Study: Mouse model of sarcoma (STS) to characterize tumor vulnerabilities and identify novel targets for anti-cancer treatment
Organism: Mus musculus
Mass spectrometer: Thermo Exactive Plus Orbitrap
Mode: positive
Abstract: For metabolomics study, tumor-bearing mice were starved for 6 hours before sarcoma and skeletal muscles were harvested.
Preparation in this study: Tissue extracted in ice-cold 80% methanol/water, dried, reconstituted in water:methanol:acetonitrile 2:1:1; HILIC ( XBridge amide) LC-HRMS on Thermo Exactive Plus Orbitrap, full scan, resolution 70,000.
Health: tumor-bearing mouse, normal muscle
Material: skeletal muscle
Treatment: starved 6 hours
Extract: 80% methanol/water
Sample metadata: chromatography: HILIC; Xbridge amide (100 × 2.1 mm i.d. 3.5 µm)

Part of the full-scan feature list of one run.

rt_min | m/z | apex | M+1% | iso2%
5.78 | 784.644 | 2.8e4 | 54 | -
5.80 | 114.066 | 4.2e5 | - | -
5.80 | 87.287 | 8.4e4 | - | -
5.80 | 160.133 | 6.3e4 | - | -
5.83 | 413.266 | 3.4e4 | 32 | -
5.83 | 722.562 | 1.8e4 | - | -
5.88 | 202.969 | 3.5e4 | - | -
5.88 | 237.137 | 3.4e4 | - | -
5.88 | 822.541 | 2.8e4 | - | -
5.88 | 366.976 | 1.9e4 | - | -
5.90 | 186.160 | 2.0e4 | - | -
5.93 | 104.992 | 9.4e4 | - | -
5.93 | 158.118 | 3.0e4 | - | -
5.95 | 142.134 | 2.1e5 | 9 | -
5.95 | 84.286 | 2.5e4 | - | -
5.97 | 746.570 | 3.5e5 | 48 | -
5.97 | 768.589 | 3.0e5 | 48 | -
5.97 | 87.175 | 2.2e5 | - | -
5.97 | 796.583 | 2.2e5 | 47 | -
5.97 | 742.575 | 2.0e5 | - | -
5.97 | 750.543 | 1.7e5 | 52 | -
5.97 | 138.055 | 1.1e5 | - | -
5.97 | 268.999 | 7.5e4 | - | -
5.97 | 721.557 | 6.8e4 | - | -
5.97 | 87.174 | 6.1e4 | - | -
5.97 | 776.558 | 4.0e4 | 56 | -
5.97 | 719.577 | 3.8e4 | - | -
5.97 | 441.333 | 2.5e4 | - | -
5.97 | 860.616 | 1.8e4 | 70 | -
5.97 | 716.559 | 1.8e4 | - | -
6.00 | 221.170 | 1.0e5 | 29 | -
6.00 | 162.128 | 2.0e4 | - | -
6.02 | 129.139 | 2.7e4 | - | -
6.02 | 120.966 | 1.9e4 | - | -
6.05 | 84.396 | 1.7e5 | 6 | -
6.05 | 274.165 | 2.3e4 | - | -
6.07 | 700.528 | 3.4e4 | - | -
6.07 | 131.064 | 2.9e4 | - | -
6.07 | 752.554 | 2.8e4 | - | -
6.10 | 284.973 | 7.8e4 | - | -
